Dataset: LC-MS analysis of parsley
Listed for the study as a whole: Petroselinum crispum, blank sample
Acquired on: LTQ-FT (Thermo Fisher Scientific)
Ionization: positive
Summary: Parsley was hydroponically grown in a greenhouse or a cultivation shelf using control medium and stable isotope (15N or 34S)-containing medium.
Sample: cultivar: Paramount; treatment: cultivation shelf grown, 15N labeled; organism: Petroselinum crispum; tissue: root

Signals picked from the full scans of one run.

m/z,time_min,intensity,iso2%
667.609,96.98,8.6e4,3
937.868,96.98,5.5e4,17
639.559,96.98,5.4e4,-
653.575,96.98,4.8e4,3
644.593,97.03,5.2e4,2
327.233,97.03,2.4e4,16
331.228,97.03,1.8e4,-
615.444,97.15,2.3e4,-
245.191,97.19,2.7e4,-
605.413,97.19,1.4e4,-
287.201,97.23,3.3e4,-
245.191,97.32,4.2e4,-
573.396,97.32,2.7e4,4
877.602,97.36,9.4e4,7
471.364,97.36,7.7e4,3
632.433,97.36,6.4e4,5
513.374,97.36,5.7e4,3
572.412,97.36,5.6e4,3
489.374,97.36,4.5e4,3
389.249,97.36,4.1e4,-
817.580,97.36,3.7e4,10
944.720,97.36,3.6e4,12
591.406,97.36,3.5e4,4
843.672,97.36,3.3e4,10
205.195,97.56,1.9e4,-
425.216,97.65,5.9e4,-
441.190,97.65,5.0e4,5
329.160,97.65,3.5e4,-
487.303,97.65,3.1e4,-
434.276,97.65,2.8e4,-
361.223,97.65,2.5e4,-
803.390,97.82,1.5e4,8
600.420,98.19,1.9e4,7
282.280,98.24,2.1e4,-
489.229,98.37,7.1e4,-
520.272,98.37,5.4e4,3
506.256,98.37,1.9e4,-
527.186,98.37,1.7e4,-
339.233,98.54,2.5e4,-
282.280,98.64,4.2e4,-
